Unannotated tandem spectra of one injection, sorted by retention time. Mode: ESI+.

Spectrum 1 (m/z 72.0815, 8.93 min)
53.0397=0.023
55.0554=0.814
56.0506=0.051
56.0587=0.011
57.0584=0.250
72.0818=1.000

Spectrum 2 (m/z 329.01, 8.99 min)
98.9850=1.000
104.9931=0.207
166.0538=0.012
174.9930=0.328
176.9897=0.177
247.0046=0.183
248.0049=0.013
251.0007=0.073
252.9977=0.127
288.0878=0.010
304.9276=0.013
329.0066=0.041

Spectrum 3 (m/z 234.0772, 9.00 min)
72.0818=0.010
88.0224=0.029
112.0741=0.190
144.9935=0.714
145.9960=0.014
155.0723=0.009
163.0044=0.010
173.0816=0.042
179.1069=0.011
212.8765=0.009
216.0558=0.008
217.1078=0.146
234.0780=1.000

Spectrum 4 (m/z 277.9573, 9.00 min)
57.0710=0.036
104.0536=0.024
104.9931=1.000
147.0771=0.056
149.0240=0.264
157.0502=0.108
158.0536=0.012
238.0359=0.026
256.0471=0.065

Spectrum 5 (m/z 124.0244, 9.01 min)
101.0091=0.106
111.0214=0.029
119.0196=1.000
120.0203=0.090

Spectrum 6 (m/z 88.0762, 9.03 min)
70.0662=0.233
72.0454=0.085
72.0818=0.332
88.0766=1.000

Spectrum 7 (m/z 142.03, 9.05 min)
58.0662=0.052
85.0769=0.246
98.0722=0.157
98.9764=0.070
99.9796=0.045
101.0090=0.104
101.9507=0.061
112.0877=0.428
116.9866=0.073
117.9901=0.078
118.9824=0.045
119.0196=1.000
119.9611=0.049
120.0205=0.065
124.0247=0.047
134.9973=0.067
136.0006=0.055
137.0301=0.287

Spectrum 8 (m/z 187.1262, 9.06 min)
83.0865=0.109
88.0225=0.879
89.0256=0.013
104.9931=0.565
105.0487=0.017
105.9967=0.013
109.1019=0.037
121.0167=0.009
129.0671=0.011
130.9385=0.011
142.0694=0.019
146.0601=0.035
153.0912=0.011
170.1179=0.010
187.1270=1.000

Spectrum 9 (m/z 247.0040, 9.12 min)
83.0865=0.014
86.0974=0.361
87.1007=0.028
104.9931=1.000
129.0555=0.028
129.1025=0.085
133.0612=0.220
134.0650=0.014
143.1187=0.032
157.0980=0.031
171.1138=0.011
211.1337=0.026
229.1192=0.050
229.1441=0.043
247.0054=0.013

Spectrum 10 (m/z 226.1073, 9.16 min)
60.0455=1.000
74.0613=0.018
90.0559=0.118
107.0499=0.049
114.9619=0.039
119.0195=0.019
120.9798=0.015
142.0354=0.077
143.0373=0.035
144.0329=0.015
147.0449=0.017
160.9873=0.020
161.0300=0.069
179.0402=0.086
180.0421=0.017
190.0874=0.021
208.0974=0.017
226.1092=0.315

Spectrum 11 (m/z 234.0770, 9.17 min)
88.0226=0.027
112.0740=0.162
144.9935=0.706
145.9963=0.011
163.0046=0.012
173.0814=0.031
179.1071=0.010
210.8991=0.009
217.1077=0.142
234.0779=1.000

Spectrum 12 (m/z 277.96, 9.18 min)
57.0710=0.036
104.9931=1.000
149.0239=0.285
150.0590=0.030
157.0503=0.119
158.0537=0.025
167.0825=0.013
205.0858=0.012
213.0881=0.014
260.1072=0.138
261.0904=0.058

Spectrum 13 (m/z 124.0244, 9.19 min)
101.0091=0.113
111.0213=0.039
119.0196=1.000
120.0205=0.082

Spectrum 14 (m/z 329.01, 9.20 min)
98.9850=1.000
104.9931=0.134
116.9954=0.014
166.0730=0.037
174.9928=0.347
176.9897=0.182
247.0045=0.161
251.0008=0.051
252.9980=0.108
329.0067=0.035

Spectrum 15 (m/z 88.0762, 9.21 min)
70.0662=0.259
72.0454=0.069
72.0818=0.411
88.0766=1.000

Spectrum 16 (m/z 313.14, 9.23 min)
91.0551=1.000
92.0584=0.031
98.9766=0.032
116.9865=0.015
149.0239=0.569
150.0277=0.031
205.0880=0.049
271.9402=0.053
272.9699=0.105
289.9514=0.503
290.9546=0.013
307.9627=0.201

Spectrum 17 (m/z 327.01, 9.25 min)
98.9850=1.000
104.9930=0.015
116.9949=0.011
166.0728=0.019
174.9929=0.672
251.0009=0.264
279.9825=0.011
304.9261=0.029
322.9368=0.043
327.0097=0.043

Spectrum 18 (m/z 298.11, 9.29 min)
85.0295=0.011
98.9765=0.012
130.9391=0.108
136.0623=1.000
137.0661=0.027
153.0144=0.017
187.0017=0.389
243.0645=0.086
256.9649=0.131
273.9750=0.017
274.9759=0.498
275.9375=0.014
275.9773=0.030
291.9855=0.029
292.9869=0.273
293.9511=0.028
293.9857=0.028

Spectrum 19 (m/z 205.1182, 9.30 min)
55.0555=0.024
72.0818=1.000
73.0852=0.026
90.0560=0.028
106.0505=0.023
116.0538=0.025
119.0199=0.025
119.9793=0.055
124.0250=0.040
142.0355=0.493
149.0239=0.180
160.0461=0.074
163.9690=0.274
165.0514=0.026
181.9796=0.154
188.0716=0.023
188.0925=0.046
205.1187=0.059

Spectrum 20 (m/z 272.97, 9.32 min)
50.2212=0.032
51.1705=0.028
67.5302=0.034
70.1460=0.031
71.4698=0.031
116.0714=0.088
189.6487=0.037
272.9706=1.000

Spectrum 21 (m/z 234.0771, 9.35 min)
88.0225=0.031
101.0604=0.008
111.0456=0.007
112.0741=0.183
144.9935=0.669
163.0046=0.025
173.0813=0.032
179.1079=0.010
193.1329=0.010
217.1075=0.120
234.0779=1.000

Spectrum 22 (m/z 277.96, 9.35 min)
57.0710=0.052
104.9931=1.000
149.0240=0.423
157.0502=0.155
158.0530=0.012
203.0916=0.013
260.1073=0.018
277.9586=0.013

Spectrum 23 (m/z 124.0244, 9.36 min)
101.0091=0.113
111.0214=0.048
119.0196=1.000
120.0205=0.106

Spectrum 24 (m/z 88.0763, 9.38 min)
70.0662=0.257
71.0696=0.007
72.0455=0.067
72.0818=0.375
88.0766=1.000

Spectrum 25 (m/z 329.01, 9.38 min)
98.9850=1.000
104.9930=0.083
166.0728=0.033
174.9929=0.355
176.9898=0.165
247.0052=0.089
251.0007=0.064
252.9982=0.132
329.0054=0.031

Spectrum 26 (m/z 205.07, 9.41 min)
55.0553=0.016
57.0710=0.020
72.0818=1.000
73.0851=0.025
106.0506=0.026
116.0536=0.033
119.0197=0.021
119.9794=0.046
124.0247=0.035
142.0355=0.424
149.0238=0.218
160.0461=0.072
163.9690=0.262
165.0517=0.024
181.9795=0.138
188.0714=0.021
188.0920=0.029
205.0690=0.389

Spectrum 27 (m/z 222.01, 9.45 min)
91.9652=0.011
98.9761=0.641
116.9866=0.748
134.9971=0.580
140.0026=0.557
149.0240=0.078
153.0073=0.100
158.0131=1.000
159.0165=0.017
162.9077=0.012
175.0879=0.085
176.0242=0.104
177.0554=0.025
180.9790=0.223
181.0289=0.014
198.9900=0.192
203.0832=0.042

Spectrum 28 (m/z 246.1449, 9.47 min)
72.0818=0.060
83.0614=0.055
83.0865=0.079
84.0453=0.070
101.0717=0.043
104.9931=0.699
111.0448=0.043
118.0869=0.156
129.0552=0.079
182.1296=0.043
183.1135=0.468
211.1090=0.049
211.1332=0.071
228.1351=1.000
229.1190=0.643
229.1419=0.152
230.1216=0.050
246.1467=0.081

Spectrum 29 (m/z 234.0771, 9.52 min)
88.0225=0.021
101.0604=0.010
112.0741=0.179
144.9935=0.703
145.9969=0.010
163.0046=0.007
173.0818=0.032
210.9001=0.007
217.1076=0.089
234.0779=1.000

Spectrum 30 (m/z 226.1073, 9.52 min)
60.0455=1.000
72.0454=0.018
74.0609=0.015
90.0560=0.117
101.9510=0.015
107.0501=0.049
114.9622=0.045
119.0197=0.014
142.0356=0.037
143.0365=0.015
147.0446=0.015
160.9877=0.015
161.0300=0.044
179.0409=0.049
180.0427=0.016
190.0875=0.040
208.0980=0.022
226.1088=0.375

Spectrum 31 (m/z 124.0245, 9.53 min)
101.0090=0.118
111.0212=0.037
119.0196=1.000
120.0205=0.095

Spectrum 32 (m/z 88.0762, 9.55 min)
70.0662=0.241
71.0694=0.007
72.0454=0.065
72.0818=0.337
88.0766=1.000

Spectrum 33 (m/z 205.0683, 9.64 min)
57.0710=0.062
72.0818=0.114
101.0092=0.015
116.0536=0.079
119.0195=0.047
119.9791=0.110
122.9425=0.015
124.0247=0.088
142.0354=1.000
144.0663=0.042
149.0239=0.547
150.0273=0.019
160.0460=0.185
163.9690=0.469
165.0518=0.048
181.9795=0.274
188.0713=0.049
205.0690=1.000

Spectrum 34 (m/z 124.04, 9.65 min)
80.0504=0.036
96.0453=0.025
101.0091=0.118
111.0215=0.041
119.0196=1.000
120.0203=0.082
124.0399=0.904

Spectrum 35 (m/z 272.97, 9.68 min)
59.0075=0.031
93.0555=0.039
98.9762=0.038
272.9706=1.000

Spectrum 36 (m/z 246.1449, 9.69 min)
72.0818=0.328
83.0864=0.043
84.0453=0.011
104.9930=0.376
111.0448=0.011
117.1030=0.036
129.0552=0.027
130.0505=0.146
147.0768=1.000
148.0802=0.030
205.0686=0.024
211.1336=0.034
228.1353=0.044
229.1190=0.092
229.1442=0.056
246.1456=0.398

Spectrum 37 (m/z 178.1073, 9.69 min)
59.0503=0.011
88.0224=0.109
88.0765=0.050
102.0919=0.009
114.0920=0.078
118.0872=0.038
132.1025=0.689
133.1058=0.022
149.0238=0.087
150.0273=0.011
160.0976=0.030
178.1080=1.000

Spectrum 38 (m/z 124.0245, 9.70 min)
80.0503=0.029
96.0454=0.022
101.0090=0.121
111.0211=0.053
119.0195=1.000
120.0204=0.106

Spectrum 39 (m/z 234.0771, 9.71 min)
57.0708=0.009
82.9083=0.008
88.0224=0.034
112.0741=0.143
144.9934=0.740
163.0045=0.012
173.0814=0.039
179.1068=0.012
217.1077=0.189
234.0777=1.000

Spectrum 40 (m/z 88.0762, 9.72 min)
68.0505=0.008
70.0662=0.237
72.0454=0.065
72.0818=0.341
88.0766=1.000

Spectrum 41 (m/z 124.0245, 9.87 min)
95.0501=0.083
101.0091=0.106
111.0214=0.044
119.0196=1.000
120.0205=0.091

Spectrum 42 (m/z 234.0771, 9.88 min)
86.0610=0.049
87.0451=0.009
88.0224=0.021
112.0741=0.165
120.0661=0.009
144.9936=0.662
145.9961=0.010
148.0616=0.008
163.0044=0.009
168.0663=0.011
173.0818=0.022
180.0665=0.011
188.0932=0.007
198.0772=0.039
206.1037=0.008
210.9001=0.008
217.1074=0.093
234.0779=1.000

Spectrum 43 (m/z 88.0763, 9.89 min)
70.0662=0.236
72.0454=0.069
72.0818=0.355
88.0767=1.000

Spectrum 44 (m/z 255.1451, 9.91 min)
57.0346=0.066
60.0455=0.161
61.0295=0.070
75.0452=0.096
85.0295=0.163
91.0398=0.208
93.0556=0.279
97.0293=0.066
110.0721=0.910
124.0398=0.270
127.0400=0.100
138.0668=0.100
145.0503=0.122
156.0773=0.265
163.0608=0.104
209.1404=0.285
237.1354=0.203
255.1461=1.000

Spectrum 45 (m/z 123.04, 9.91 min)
53.0397=0.012
95.0500=0.345
100.0252=0.011
101.0093=0.130
119.0197=1.000

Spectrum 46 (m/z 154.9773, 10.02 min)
59.0741=0.011
69.9620=0.058
71.9413=0.012
95.0613=0.102
110.9883=0.020
113.9517=0.018
131.9619=0.611
149.9725=1.000
150.9758=0.017
154.9780=0.068

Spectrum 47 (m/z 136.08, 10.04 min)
59.0499=0.016
61.9530=0.012
73.0659=0.017
82.9220=0.013
91.0551=0.740
92.0584=0.022
107.0499=0.017
118.0658=0.034
119.0499=0.594
120.0533=0.027
136.0762=1.000

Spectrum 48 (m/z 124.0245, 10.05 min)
95.0499=0.035
101.0091=0.116
111.0213=0.064
119.0196=1.000
120.0205=0.081

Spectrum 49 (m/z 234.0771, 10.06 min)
88.0225=0.013
112.0740=0.158
144.9935=0.722
145.9965=0.008
163.0041=0.007
173.0815=0.024
217.1074=0.115
234.0777=1.000

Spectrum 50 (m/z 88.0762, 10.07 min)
70.0662=0.246
72.0454=0.070
72.0818=0.332
88.0766=1.000

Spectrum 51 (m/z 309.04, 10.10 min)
59.0615=1.000
60.0566=0.086
101.0604=0.014
117.0916=0.012
128.0709=0.027
130.0505=0.028
136.0761=0.064
146.0817=0.260
147.0761=0.094
245.0219=0.011
245.0706=0.011
262.0323=0.039
263.0290=0.085
293.1147=0.010

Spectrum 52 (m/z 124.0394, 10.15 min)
80.0504=0.033
95.0500=0.009
96.0451=0.030
101.0091=0.100
111.0212=0.051
119.0196=0.819
120.0204=0.076
124.0399=1.000

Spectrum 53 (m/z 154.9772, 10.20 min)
69.9619=0.053
71.9412=0.015
95.0612=0.109
110.9881=0.023
113.9516=0.020
131.9619=0.588
149.9725=1.000
154.9779=0.086

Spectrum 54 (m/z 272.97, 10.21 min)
59.8887=0.023
59.9727=0.026
116.0714=0.031
124.0402=0.027
233.0637=0.036
272.9710=1.000

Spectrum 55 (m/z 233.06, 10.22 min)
72.0818=0.179
73.0851=0.021
88.0224=0.006
112.0740=0.036
133.0614=0.207
134.0648=0.019
144.9936=0.144
174.1286=0.005
215.1031=0.044
216.1065=0.014
217.1080=0.032
233.0639=1.000

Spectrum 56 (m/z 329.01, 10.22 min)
98.9851=1.000
104.9933=0.067
116.0715=0.028
116.9955=0.012
174.9928=0.372
176.9898=0.177
247.0049=0.047
251.0012=0.074
252.9982=0.125
329.0075=0.028

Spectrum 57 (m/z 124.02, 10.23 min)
80.0504=0.032
96.0453=0.026
101.0091=0.130
111.0214=0.050
119.0196=1.000
120.0204=0.075

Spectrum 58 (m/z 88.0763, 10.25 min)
70.0662=0.234
71.0694=0.007
72.0454=0.070
72.0818=0.303
88.0766=1.000

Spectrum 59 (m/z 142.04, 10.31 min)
58.0663=0.129
71.0615=0.071
85.0770=0.534
86.0802=0.029
98.0721=0.320
99.9797=0.062
101.0091=0.069
112.0877=1.000
113.0911=0.094
117.9905=0.099
119.0197=0.583
119.9888=0.048
120.0206=0.032
124.0251=0.056
125.0721=0.045
134.9973=0.030
136.0015=0.115
137.0299=0.193

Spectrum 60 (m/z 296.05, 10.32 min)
60.9655=0.025
62.0537=0.020
85.0294=0.027
87.0451=0.029
88.0768=0.156
184.0199=0.591
223.9778=0.045
240.0824=0.333
241.9881=0.083
250.9887=1.000
269.0357=0.599
273.0062=0.027
291.9852=0.030
296.0463=0.043

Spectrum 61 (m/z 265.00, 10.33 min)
80.9488=0.013
97.0294=0.025
196.9660=0.020
214.9777=0.012
223.9778=0.466
237.9923=0.023
241.9884=1.000
251.9838=0.014
256.0041=0.342
261.0314=0.036

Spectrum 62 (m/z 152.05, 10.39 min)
57.8958=0.007
58.0663=0.113
59.0222=0.006
59.0502=0.013
59.0741=0.170
60.0775=0.007
65.9193=0.008
89.0606=0.044
90.9952=0.007
92.0845=0.009
96.0971=0.007
109.0655=0.008
134.0606=0.009
148.0975=0.007
152.0478=1.000

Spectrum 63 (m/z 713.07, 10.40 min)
71.0383=0.041
177.0443=0.611
179.0412=0.739
181.0383=0.134
230.0475=0.028
232.0449=0.082
283.0511=0.436
285.0480=1.000
285.0798=0.039
287.0454=0.521
289.0418=0.080
336.0533=0.173
338.0146=0.031
338.0519=0.638
340.0483=0.554
342.0461=0.087
391.0537=0.087
393.0529=0.083

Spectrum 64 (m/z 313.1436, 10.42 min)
89.0606=0.120
91.0551=1.000
92.0585=0.052
135.0657=0.105
149.0239=0.516
150.0278=0.034
205.0879=0.048
277.9499=0.010
278.9478=0.060
296.9588=0.011

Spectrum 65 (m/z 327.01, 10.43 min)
98.9850=1.000
174.9928=0.570
223.1088=0.029
251.0011=0.228
327.0085=0.037

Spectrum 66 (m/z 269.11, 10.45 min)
60.0455=0.235
84.9841=0.012
110.0722=0.075
136.0761=0.106
142.0089=0.012
165.0552=0.140
178.0861=0.018
182.0819=1.000
183.0851=0.058
193.2227=0.011
212.0959=0.078
222.0767=0.013
223.1087=0.353
223.1564=0.016
241.9885=0.016
250.9899=0.101
251.1046=0.101
251.1494=0.023

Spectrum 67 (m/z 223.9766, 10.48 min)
59.0504=0.058
60.9134=0.047
149.0239=1.000
150.0274=0.090
177.0554=0.328
178.0600=0.063

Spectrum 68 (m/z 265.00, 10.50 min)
97.0292=0.021
196.9667=0.019
214.9783=0.017
223.9776=0.475
237.9936=0.022
241.9883=1.000
251.9839=0.014
256.0038=0.337
261.0314=0.015

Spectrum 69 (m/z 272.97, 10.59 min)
111.0687=0.031
116.0716=0.035
138.8825=0.035
139.1735=0.034
272.9708=1.000

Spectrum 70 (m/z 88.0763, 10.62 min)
70.0662=0.218
72.0454=0.076
72.0818=0.108
88.0766=1.000

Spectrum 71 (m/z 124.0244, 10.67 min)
101.0092=0.113
111.0212=0.075
119.0196=1.000
120.0200=0.083

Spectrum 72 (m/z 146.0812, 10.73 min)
55.0554=0.057
60.0455=0.017
72.0816=0.009
82.0661=0.529
83.0694=0.017
84.0455=0.017
86.0610=0.049
100.0766=0.369
101.0798=0.014
106.0509=0.012
111.0456=0.009
121.9669=0.023
123.9651=0.124
128.0714=0.287
130.0503=0.018
146.0818=1.000

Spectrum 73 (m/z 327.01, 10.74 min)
98.9851=1.000
174.9930=0.650
175.9964=0.013
247.8645=0.011
251.0012=0.277
327.0102=0.029

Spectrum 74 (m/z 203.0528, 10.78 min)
60.0456=0.042
70.0662=0.010
116.0713=0.219
157.0505=0.025
179.9783=0.021
185.0932=0.029
192.8976=0.006
203.0534=1.000

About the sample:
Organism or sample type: Avena barbata
MS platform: Q Exactive
Preparation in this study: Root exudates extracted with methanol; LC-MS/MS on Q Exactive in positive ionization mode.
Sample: setting: hydroponic culture; extract: methanol; method: positive mode, MS/MS, Q Exactive; time: 9 weeks; material: root exudate
Title: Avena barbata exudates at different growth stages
